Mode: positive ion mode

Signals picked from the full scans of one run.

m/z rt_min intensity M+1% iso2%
913.894 3.77 8.5e4 19 -
761.748 3.77 8.1e4 126 -
762.252 3.77 6.6e4 - -
914.495 3.77 6.4e4 - -
761.583 3.77 3.5e4 54 -
914.697 3.77 3.5e4 - -
913.691 3.77 3.2e4 - -
768.241 3.77 2.4e4 - -
921.681 3.77 2.2e4 - -
768.071 3.77 1.8e4 126 -
921.885 3.77 1.7e4 - -
768.574 3.77 1.7e4 - -
921.482 3.77 1.6e4 - -
946.703 3.77 1.5e4 - -
922.079 3.77 1.4e4 - -
946.906 3.77 1.1e4 - -
918.491 3.77 9.2e3 - -
658.494 3.77 8.8e3 - -
885.548 3.78 8.6e4 82 -
590.704 3.78 4.6e4 82 -
592.353 3.78 1.9e4 - -
453.025 3.78 1.8e4 39 -
453.279 3.78 1.4e4 - -
946.306 3.78 1.3e4 - -
579.347 3.78 1.2e4 - -
454.005 3.78 1.1e4 - -
449.023 3.78 1.1e4 - -
890.503 3.78 1.0e4 91 -
452.765 3.78 9.9e3 - -
789.256 3.78 9.9e3 - -
603.351 3.78 9.5e3 90 -
447.537 3.78 8.6e3 - -
658.775 3.78 8.5e3 - -
599.685 3.78 4.5e4 - -
888.023 3.78 3.9e4 88 -
592.695 3.78 1.6e4 - -
448.774 3.78 1.5e4 - -
618.690 3.78 1.2e4 73 -
601.335 3.78 9.5e3 - -
463.773 3.79 1.3e4 - -
594.025 3.79 1.1e4 124 -
907.563 3.79 8.1e4 91 -
614.360 3.79 4.5e4 - -
910.041 3.79 4.3e4 86 -
605.378 3.79 4.2e4 89 -
464.037 3.79 3.4e4 34 -
464.285 3.79 2.7e4 - -
130.966 3.79 2.3e4 - -
459.779 3.79 2.2e4 - -
385.146 3.79 1.9e4 18 -
460.032 3.79 1.9e4 - -
607.029 3.79 1.8e4 89 -
615.028 3.79 1.7e4 - -
462.800 3.79 1.6e4 - -
458.795 3.79 1.5e4 - -
458.544 3.79 1.4e4 48 -
463.052 3.79 1.4e4 - -
465.015 3.79 1.2e4 - -
912.514 3.79 1.1e4 108 -
618.029 3.79 9.0e3 - -
505.721 3.80 2.2e4 49 -
612.352 3.80 1.2e4 - -
929.575 3.81 7.7e4 90 -
475.042 3.81 5.1e4 44 -
475.293 3.81 4.2e4 - -
932.052 3.81 4.2e4 83 -
620.053 3.81 4.0e4 89 -
473.804 3.81 3.1e4 53 -
470.788 3.81 3.0e4 42 -
474.061 3.81 2.7e4 - -
471.037 3.81 2.7e4 - -
469.803 3.81 2.3e4 - -
476.533 3.81 2.2e4 - -
469.546 3.81 2.1e4 - -
621.705 3.81 1.5e4 109 -
474.782 3.81 1.5e4 - -
934.532 3.81 1.2e4 100 -
476.015 3.81 1.2e4 - -
608.701 3.81 1.2e4 88 -
632.707 3.81 9.2e3 93 -
629.039 3.82 3.9e4 96 -
255.945 3.82 1.5e4 - -
477.525 3.82 1.0e4 34 -
472.278 3.82 9.9e3 - -
648.045 3.82 8.8e3 80 -
642.057 3.82 1.3e5 91 -
951.588 3.82 7.5e4 86 -
486.050 3.82 6.1e4 50 -
486.302 3.82 5.9e4 - -
485.065 3.82 4.3e4 - -
480.560 3.82 2.8e4 54 -
487.024 3.82 1.3e4 - -
844.452 3.82 1.3e4 - -
623.375 3.82 1.1e4 106 -
272.933 3.82 8.5e3 - -
484.814 3.83 4.6e4 51 -
954.064 3.83 3.9e4 96 -
634.730 3.83 3.5e4 89 -
481.791 3.83 3.1e4 48 -
480.805 3.83 3.0e4 - -
